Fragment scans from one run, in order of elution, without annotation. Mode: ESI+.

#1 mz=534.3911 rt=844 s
> 25 %: m/z 133.0859 / 517.3638 / 405.2378 / 278.2194 / 134.0892 / 279.2222 / 277.2160 / 165.0907 / 404.2363
5–25 %: m/z 177.1118

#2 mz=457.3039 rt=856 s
> 25 %: m/z 399.3138
5–25 %: m/z 439.2743 / 440.3419
≤ 5 %: m/z 397.3995 / 123.1607 / 288.3346 / 448.7444 / 421.3142 / 401.2855 / 383.2929

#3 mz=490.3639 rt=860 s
> 25 %: m/z 431.2165 / 104.1070 / 133.0858
5–25 %: m/z 165.0906 / 121.0646 / 279.2233 / 278.2192 / 166.0943 / 378.2577 / 377.2522

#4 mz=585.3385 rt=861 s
> 25 %: m/z 216.1230 / 371.2177 / 123.1169 / 585.3386
5–25 %: m/z 324.2171 / 202.1073 / 159.0652 / 176.0918
≤ 5 %: m/z 242.1386 / 331.1863

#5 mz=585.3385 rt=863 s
> 25 %: m/z 371.2647 / 216.1149
5–25 %: m/z 538.4428 / 298.2496 / 453.3555
≤ 5 %: m/z 331.2505 / 372.1364 / 416.2749 / 159.0599 / 397.3310

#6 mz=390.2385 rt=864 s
> 25 %: m/z 306.2383
5–25 %: m/z 307.2213 / 362.3145
≤ 5 %: m/z 223.1543 / 372.3122

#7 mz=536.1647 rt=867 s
> 25 %: m/z 299.0616 / 281.0510 / 149.0448 / 415.0363
5–25 %: m/z 344.9760 / 359.0284 / 167.0553 / 223.0634 / 221.0840 / 341.0178

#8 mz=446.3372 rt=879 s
> 25 %: m/z 317.1856 / 316.1835 / 133.0858 / 165.0908 / 429.3109
5–25 %: m/z 166.0943 / 121.0647 / 134.0894 / 279.2227 / 315.1796

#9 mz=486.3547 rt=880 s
> 25 %: m/z 116.1069
5–25 %: m/z 123.1169 / 117.1101 / 198.1846
≤ 5 %: m/z 439.3306 / 142.1228 / 401.1503 / 438.3238 / 444.2039 / 124.1203

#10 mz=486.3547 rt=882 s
> 25 %: m/z 399.3135 / 427.3723
5–25 %: m/z 116.1179 / 468.4659 / 469.4406 / 438.4063 / 451.4293 / 401.3210 / 315.2634 / 439.5051

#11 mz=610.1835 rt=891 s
> 25 %: m/z 355.0699 / 227.2005 / 285.0096
5–25 %: m/z 221.0842 / 299.0617 / 239.0948 / 149.0449 / 281.0511 / 400.9848 / 415.0361

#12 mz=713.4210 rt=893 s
> 25 %: m/z 216.1229 / 713.4222
5–25 %: m/z 298.2014 / 499.3012 / 123.1169 / 242.1386
≤ 5 %: m/z 159.0652 / 166.1590 / 202.1073 / 581.3796

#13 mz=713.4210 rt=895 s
> 25 %: m/z 499.3881 / 216.1185 / 581.4915 / 298.2434
5–25 %: m/z 416.3188 / 538.4407
≤ 5 %: m/z 159.0233 / 459.3611 / 242.1513 / 695.6331

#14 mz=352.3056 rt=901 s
> 25 %: m/z 335.3401 / 334.3627
≤ 5 %: m/z 336.1771 / 279.2596 / 222.7841 / 316.3887 / 324.1372 / 282.2457 / 320.3471 / 210.1940

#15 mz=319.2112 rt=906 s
> 25 %: m/z 301.2416 / 197.1430 / 263.1786
5–25 %: m/z 207.1682 / 273.1668 / 179.1855 / 261.2529 / 135.0507 / 209.0332 / 149.1451

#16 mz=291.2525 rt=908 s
> 25 %: m/z 151.0921 / 273.2101
5–25 %: m/z 229.2192 / 133.0699 / 89.0526 / 245.2184
≤ 5 %: m/z 274.1448 / 203.1798 / 179.0640 / 235.2600

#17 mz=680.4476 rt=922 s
> 25 %: m/z 103.0391
5–25 %: m/z 104.0424 / 277.2164 / 278.2195 / 233.1898 / 165.0909 / 234.1932 / 121.0648 / 147.0651 / 279.2223

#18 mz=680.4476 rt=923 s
> 25 %: m/z 663.5075 / 662.4296
5–25 %: m/z 551.3635 / 278.2003 / 279.1708 / 277.2937 / 235.0876 / 550.3715 / 323.2007 / 322.2190

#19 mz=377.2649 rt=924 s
> 25 %: m/z 345.3340
5–25 %: m/z 359.3472
≤ 5 %: m/z 321.2429 / 346.2950 / 347.2276 / 193.2041 / 234.2197 / 302.2903 / 341.3009 / 331.3211

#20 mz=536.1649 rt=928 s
> 25 %: m/z 299.0617 / 281.0511 / 149.0449 / 415.0365
5–25 %: m/z 344.9762 / 167.0554 / 359.0285 / 223.0634 / 221.0841 / 341.0176

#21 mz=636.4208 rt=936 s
> 25 %: m/z 103.0389
5–25 %: m/z 104.0422 / 278.2190 / 277.2159 / 165.0906 / 279.2221 / 105.0430 / 147.0650 / 233.1897 / 234.1928

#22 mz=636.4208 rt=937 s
> 25 %: m/z 619.5320 / 507.3696
5–25 %: m/z 278.2264 / 279.1970 / 618.5100 / 506.3974 / 277.2680 / 235.1070 / 323.2826 / 236.1697

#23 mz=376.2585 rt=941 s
> 25 %: m/z 358.3233 / 359.2263
5–25 %: m/z 341.3284 / 340.3063 / 293.2694 / 302.2764 / 320.2463 / 316.1999 / 344.3006 / 348.3249

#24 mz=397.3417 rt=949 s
> 25 %: m/z 379.3821 / 337.2523
5–25 %: m/z 365.2880 / 267.2516 / 341.3377 / 380.3731 / 351.3794 / 275.2399 / 369.4167 / 361.4080

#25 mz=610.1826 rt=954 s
> 25 %: m/z 355.0696 / 285.0095
5–25 %: m/z 221.0840 / 299.0616 / 149.0448 / 239.0946 / 400.9846 / 281.0509 / 415.0361 / 418.9952

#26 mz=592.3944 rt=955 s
> 25 %: m/z 103.0391
5–25 %: m/z 104.0424 / 592.3971 / 278.2195 / 277.2160 / 279.2227 / 165.0910 / 105.0431 / 147.0652 / 121.0648

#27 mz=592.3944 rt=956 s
> 25 %: m/z 575.4894 / 463.3208 / 462.3805
5–25 %: m/z 235.1103 / 574.5251 / 279.2163 / 323.2654 / 278.2220 / 277.2313 / 321.2379

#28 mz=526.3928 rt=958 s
> 25 %: m/z 509.4597 / 385.3489
5–25 %: m/z 508.5301 / 227.2234
≤ 5 %: m/z 510.3958 / 386.1239 / 507.8023

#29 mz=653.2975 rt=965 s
> 25 %: m/z 597.3472 / 635.4623
5–25 %: m/z 541.3907 / 579.4401 / 581.3962
≤ 5 %: m/z 598.3988 / 607.5001 / 523.3305 / 595.4564 / 617.4877

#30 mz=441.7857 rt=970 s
> 25 %: m/z 102.0915 / 216.1230 / 334.7276 / 441.7880 / 123.1169 / 202.1072
5–25 %: m/z 284.1855 / 234.1773 / 335.2288 / 385.2695

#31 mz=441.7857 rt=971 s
> 25 %: m/z 334.9019
5–25 %: m/z 216.1269 / 348.9899 / 291.3631 / 423.3349 / 424.3355 / 381.2162
≤ 5 %: m/z 433.0637 / 375.9495 / 102.1300

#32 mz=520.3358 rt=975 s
> 25 %: m/z 502.4407 / 184.0932
5–25 %: m/z 503.3918
≤ 5 %: m/z 184.7770 / 504.2538 / 391.4274 / 511.9302 / 462.4038 / 485.3355 / 460.4028

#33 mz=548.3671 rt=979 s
> 25 %: m/z 103.0390 / 505.2322 / 407.2555 / 164.0081 / 385.2731
5–25 %: m/z 104.0423 / 120.9662 / 165.0908 / 278.2195 / 548.3744

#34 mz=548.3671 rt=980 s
> 25 %: m/z 418.2894 / 531.4310 / 419.2697 / 530.4512 / 505.3164 / 417.2806
5–25 %: m/z 235.1108 / 278.2056 / 236.1182 / 279.2906

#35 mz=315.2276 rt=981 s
> 25 %: m/z 297.1699 / 245.2097
5–25 %: m/z 259.2104 / 258.2581 / 279.3180 / 298.3003 / 269.2547 / 257.2375 / 283.2405 / 149.1311

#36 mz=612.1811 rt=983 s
> 25 %: m/z 357.0673 / 355.0698 / 356.0704
5–25 %: m/z 221.0840 / 239.0949 / 299.0616 / 417.0345 / 149.0448 / 301.0593 / 285.0096

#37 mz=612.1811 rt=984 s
> 25 %: m/z 357.1256 / 355.1275 / 356.1186
5–25 %: m/z 579.1766 / 595.4747 / 594.6443 / 373.2841
≤ 5 %: m/z 281.1308 / 221.1689 / 283.1502

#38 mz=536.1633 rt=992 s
> 25 %: m/z 299.0617 / 281.0511 / 149.0448 / 415.0364
5–25 %: m/z 344.9761 / 359.0286 / 167.0554 / 221.0840 / 223.0634 / 341.0176

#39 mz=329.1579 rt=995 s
> 25 %: m/z 187.1115 / 98.9843 / 269.1898
5–25 %: m/z 268.2630 / 174.9919 / 255.1196 / 227.1437
≤ 5 %: m/z 176.9894 / 149.0590 / 135.0802

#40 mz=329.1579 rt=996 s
> 25 %: m/z 187.1173 / 269.2108 / 273.1195 / 253.0326 / 311.3449
5–25 %: m/z 251.0382 / 217.1536 / 213.1759 / 283.3203 / 259.2787

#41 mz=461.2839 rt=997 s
> 25 %: m/z 443.3230 / 405.3222 / 444.3033
5–25 %: m/z 401.4004 / 348.3848 / 339.1997 / 403.4016 / 349.3476 / 387.3063 / 419.2624

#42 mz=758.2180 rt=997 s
> 25 %: m/z 299.0615 / 359.0282 / 149.0447 / 281.0508 / 415.0363 / 355.0694 / 341.0175 / 225.0425 / 221.0838 / 184.0731

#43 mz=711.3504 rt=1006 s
> 25 %: m/z 693.6520 / 651.4899 / 694.6069
5–25 %: m/z 653.6182 / 423.3663 / 635.7186 / 637.5361 / 623.5753 / 655.3188 / 692.5608

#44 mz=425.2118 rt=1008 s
> 25 %: m/z 407.2687 / 365.3524
5–25 %: m/z 389.4312 / 408.3840 / 337.3463 / 393.4608 / 361.4290 / 366.2701 / 369.2653 / 367.3744

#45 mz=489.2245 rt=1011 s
> 25 %: m/z 105.0699 / 377.2536
5–25 %: m/z 119.0492
≤ 5 %: m/z 140.1069 / 335.2556 / 223.1299 / 103.0543 / 121.0650 / 362.2287 / 111.0442

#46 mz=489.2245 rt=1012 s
> 25 %: m/z 377.2706 / 383.1790 / 293.1174 / 369.1958
5–25 %: m/z 229.0675 / 471.4300 / 472.3983 / 105.0468 / 233.1844 / 265.1665

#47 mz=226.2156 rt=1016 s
> 25 %: m/z 167.1269 / 208.2506 / 166.1516 / 100.1198
5–25 %: m/z 180.1937 / 168.1823 / 198.1960 / 184.1565 / 210.0826
≤ 5 %: m/z 71.0746

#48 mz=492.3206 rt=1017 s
> 25 %: m/z 380.2745 / 379.2684
5–25 %: m/z 105.0695 / 445.3737 / 113.0594
≤ 5 %: m/z 380.1893 / 368.8998 / 368.8667 / 177.0475 / 106.9379

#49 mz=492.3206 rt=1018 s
> 25 %: m/z 475.3976 / 380.3634 / 379.3682 / 474.4524
5–25 %: m/z 483.9500 / 476.2993 / 432.2614
≤ 5 %: m/z 456.4570 / 434.3875 / 429.3512

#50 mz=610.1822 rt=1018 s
> 25 %: m/z 355.0698 / 285.0096 / 221.0841
5–25 %: m/z 299.0617 / 149.0448 / 239.0948 / 281.0511 / 400.9848 / 415.0366 / 418.9954

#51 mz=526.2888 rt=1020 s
> 25 %: m/z 508.4039 / 385.3596
5–25 %: m/z 509.2764
≤ 5 %: m/z 465.3011 / 311.3786 / 483.3893 / 507.4518 / 386.2848 / 293.3170 / 491.5155

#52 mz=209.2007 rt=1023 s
> 25 %: m/z 191.1880 / 149.1220
5–25 %: m/z 167.1235 / 192.0764 / 121.1438
≤ 5 %: m/z 121.8847 / 165.1936 / 99.1058 / 147.1736 / 97.0854

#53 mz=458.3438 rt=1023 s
> 25 %: m/z 103.0390 / 165.0909
5–25 %: m/z 315.1801 / 329.1595 / 121.0648 / 133.0859 / 277.2162 / 209.1169 / 291.2318 / 235.1175

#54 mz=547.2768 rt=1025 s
> 25 %: m/z 103.0390 / 461.3830 / 133.0858 / 165.0909 / 349.2588 / 121.0647 / 291.2318
5–25 %: m/z 292.2346 / 247.2054 / 277.2159

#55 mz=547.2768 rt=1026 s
> 25 %: m/z 529.4584 / 530.4320 / 461.4607
5–25 %: m/z 417.1906 / 435.3893 / 349.3455 / 418.3052
≤ 5 %: m/z 485.3054 / 528.4176 / 531.0735

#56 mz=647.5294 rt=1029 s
> 25 %: m/z 535.5456 / 508.5129 / 600.7280
5–25 %: m/z 629.6369 / 526.6629 / 396.4147
≤ 5 %: m/z 536.5934 / 630.7014 / 534.6238 / 547.6053

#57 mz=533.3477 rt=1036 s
> 25 %: m/z 515.3314 / 516.4254
5–25 %: m/z 525.0166 / 473.4050 / 475.2498 / 477.3868 / 501.3739 / 459.3027 / 403.3586 / 457.3278

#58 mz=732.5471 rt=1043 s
> 25 %: m/z 133.0859 / 184.0733 / 177.1120
5–25 %: m/z 117.0910
≤ 5 %: m/z 131.0702 / 97.1014 / 111.1168 / 175.0966 / 257.2467 / 221.1389

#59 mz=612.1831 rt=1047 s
> 25 %: m/z 357.0672 / 285.0093 / 287.0066 / 149.0448 / 221.0839 / 355.0696 / 299.0616 / 239.0945 / 356.0699 / 301.0588

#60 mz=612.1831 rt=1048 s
> 25 %: m/z 357.1147 / 355.1089 / 356.0939
5–25 %: m/z 594.6010 / 595.3491 / 579.2253 / 373.0936
≤ 5 %: m/z 371.1254 / 221.1669 / 283.1176

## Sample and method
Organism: Homo sapiens
MS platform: LTQ Orbitrap Velos
Sample: time: 48 h; material: primary lung fibroblasts; treatment: icMERS-CoV infection; method: lipidomics LC-MS/MS, HSST3 column, positive mode
Dataset: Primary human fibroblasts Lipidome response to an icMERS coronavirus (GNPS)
